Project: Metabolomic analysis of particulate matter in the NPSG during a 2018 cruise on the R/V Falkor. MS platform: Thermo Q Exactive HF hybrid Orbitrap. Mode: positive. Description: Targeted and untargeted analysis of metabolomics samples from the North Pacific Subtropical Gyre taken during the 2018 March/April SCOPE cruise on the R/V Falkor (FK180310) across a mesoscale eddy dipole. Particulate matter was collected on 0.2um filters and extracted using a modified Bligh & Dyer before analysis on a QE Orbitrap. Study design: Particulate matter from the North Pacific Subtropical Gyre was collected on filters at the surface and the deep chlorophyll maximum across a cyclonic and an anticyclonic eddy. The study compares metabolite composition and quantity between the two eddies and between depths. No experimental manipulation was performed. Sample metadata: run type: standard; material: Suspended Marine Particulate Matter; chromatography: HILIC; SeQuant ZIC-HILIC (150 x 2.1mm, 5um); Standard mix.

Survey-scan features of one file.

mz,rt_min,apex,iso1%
280.139,2.19,5.8e5,-
264.144,2.19,4.2e5,-
125.082,2.19,3.0e5,-
120.066,2.19,2.9e5,-
155.070,2.19,2.5e5,-
247.167,2.19,2.1e5,-
167.070,2.19,1.8e5,-
98.060,2.19,1.3e5,-
165.114,2.19,1.2e5,-
185.081,2.25,2.7e5,-
212.128,2.25,1.5e5,-
129.055,2.26,3.1e5,-
249.116,2.26,2.6e5,-
183.029,2.26,1.8e5,-
146.081,2.26,1.3e5,-
188.128,2.28,9.8e5,11
170.118,2.28,5.5e5,-
181.031,2.28,5.4e5,-
101.024,2.28,2.5e5,-
288.108,2.28,1.5e5,-
233.113,2.28,1.3e5,-
152.071,2.29,1.3e6,12
548.077,2.29,3.7e5,17
124.076,2.29,3.4e5,-
110.072,2.29,3.2e5,-
298.097,2.31,4.8e7,11
206.139,2.31,4.4e7,10
124.041,2.31,1.4e6,-
191.091,2.31,1.0e6,9
164.093,2.31,3.6e5,-
221.185,2.31,3.0e5,-
251.088,2.31,2.4e5,-
210.061,2.31,1.8e5,-
104.071,2.32,1.1e6,-
208.118,2.32,4.2e5,-
166.046,2.32,3.7e5,-
172.069,2.32,1.8e5,-
116.118,2.32,1.6e5,-
174.113,2.32,1.4e5,-
234.097,2.34,2.3e5,-
128.071,2.35,5.0e5,-
182.031,2.35,1.4e5,-
609.130,2.35,1.4e5,-
234.134,2.37,1.2e6,-
239.175,2.37,2.3e5,-
137.065,2.37,1.8e5,-
225.207,2.37,1.2e5,-
206.102,2.38,2.3e7,9
189.076,2.38,6.5e6,9
171.065,2.38,1.9e6,-
250.129,2.38,1.3e6,11
211.058,2.38,1.1e6,11
252.072,2.38,2.6e5,-
87.045,2.43,1.7e7,4
103.039,2.43,2.3e6,5
228.121,2.43,4.7e5,-
98.072,2.43,4.1e5,-
126.103,2.43,2.4e5,-
112.087,2.43,2.3e5,-
100.040,2.43,2.1e5,-
102.055,2.43,2.0e5,-
128.082,2.43,1.6e5,-
99.092,2.43,1.3e5,-
220.082,2.52,3.6e6,9
264.108,2.57,2.4e5,-
123.055,2.74,1.0e7,6
373.036,2.74,1.2e5,-
127.050,2.77,1.3e5,-
146.980,2.89,1.1e6,6
233.915,2.89,2.0e5,-
105.055,2.95,4.6e5,-
213.073,2.95,3.7e5,-
192.087,2.95,2.9e5,-
235.913,2.98,1.6e5,-
382.244,2.98,1.2e5,-
270.076,2.99,1.5e5,-
175.060,2.99,1.3e5,-
144.982,3.00,2.5e6,-
355.934,3.00,3.9e5,-
150.077,3.02,1.1e8,7
151.075,3.02,1.9e6,8
100.076,3.02,7.9e5,-
400.058,3.02,3.2e5,-
271.154,3.02,1.5e5,-
229.049,3.04,2.4e5,-
135.054,3.04,1.3e5,-
95.050,3.04,1.3e5,-
292.014,3.05,2.2e5,-
123.067,3.06,1.5e5,-
253.106,3.08,8.4e5,-
152.084,3.08,1.8e5,-
252.109,3.09,5.9e7,11
136.062,3.09,1.9e7,-
502.090,3.09,5.3e5,16
137.059,3.09,3.4e5,-
125.082,3.09,2.5e5,-
267.159,3.09,1.2e5,-
81.045,3.11,1.6e5,-
91.030,3.11,1.5e5,-
137.065,3.16,1.0e6,6
119.035,3.16,2.6e5,-
181.170,3.16,2.1e5,-
230.139,3.16,1.3e5,-
83.061,3.17,1.8e6,-
124.042,3.19,7.0e5,-
124.044,3.19,2.9e5,-
563.142,3.19,2.0e5,-
392.228,3.20,1.9e5,-
103.055,3.25,1.1e6,9
380.228,3.25,2.4e5,26
166.123,3.26,6.2e7,11
121.065,3.26,1.2e7,9
91.055,3.26,1.1e6,9
93.070,3.28,4.9e5,-
167.120,3.28,2.2e5,-
378.212,3.28,1.9e5,-
376.233,3.28,1.6e5,-
581.218,3.28,1.3e5,-
118.065,3.31,1.7e6,9
92.037,3.31,1.2e6,-
168.130,3.32,3.0e5,-
123.092,3.34,1.4e5,-
176.092,3.46,2.6e5,-
159.065,3.46,1.3e5,-
368.228,3.51,1.3e5,-
126.043,3.54,1.4e5,-
288.180,3.55,1.5e5,-
247.006,3.55,1.4e5,-
257.138,3.57,1.5e5,-
154.086,3.67,2.3e5,-
80.050,3.67,1.7e5,-
124.039,3.69,6.3e7,6
374.020,3.69,3.2e5,-
123.100,3.70,3.3e5,-
119.061,3.70,1.4e5,-
334.186,3.72,3.2e5,-
172.097,3.72,2.7e5,-
362.217,3.72,2.0e5,-
348.202,3.73,1.8e5,-
241.068,3.75,1.4e5,-
137.046,3.76,1.7e6,6
126.091,3.76,1.6e5,-
518.085,3.82,4.3e5,-
579.137,3.82,2.2e5,-
268.104,3.84,5.0e7,11
246.170,3.84,1.6e5,-
151.087,3.88,1.2e5,-
339.130,3.99,1.7e5,-
314.092,4.25,1.2e6,12
154.053,4.26,4.4e5,-
215.034,4.33,2.9e5,-
176.092,4.40,1.9e5,-
268.014,4.42,9.9e5,-
373.093,4.45,1.8e5,-
136.994,4.47,6.9e5,-
143.082,4.62,2.9e6,6
125.071,4.62,2.7e6,-
108.045,4.62,4.6e5,-
82.066,4.62,1.2e5,-
138.055,4.74,3.4e6,8
73.077,4.74,2.5e5,-
150.077,4.75,7.6e5,-
109.040,4.75,4.5e5,-
252.109,4.75,4.3e5,-
87.092,4.75,3.5e5,-
206.139,4.75,2.7e5,-
127.074,4.75,2.6e5,-
108.056,4.75,2.5e5,-
193.122,4.75,2.4e5,-
232.118,4.75,2.4e5,-
113.035,4.75,1.7e5,-
128.082,4.75,1.3e5,-
126.066,4.80,8.2e7,5
251.125,4.80,4.8e6,11
218.139,4.80,1.1e6,10
148.048,4.80,3.9e5,-
376.047,4.80,2.9e5,-
349.099,4.80,1.3e5,-
122.097,4.81,3.7e6,-
127.063,4.81,9.1e5,6
231.028,4.81,1.2e5,-
318.191,4.83,2.6e5,-
126.022,4.83,2.1e5,-
168.033,4.83,2.1e5,-
125.992,4.86,1.3e5,-
353.936,5.24,7.7e5,-
127.075,5.24,2.5e5,-
137.046,5.30,4.4e7,6
198.099,5.30,1.4e6,-
138.043,5.30,6.8e5,-
119.035,5.30,1.5e5,-
110.035,5.31,1.3e5,-
182.104,5.34,2.4e5,-
295.066,5.34,1.5e5,-
159.028,5.36,1.6e6,5
127.075,5.54,2.3e5,-
113.048,5.84,4.1e5,-
128.079,5.87,1.5e5,-
94.546,5.89,2.1e5,-
85.051,5.90,5.1e5,-
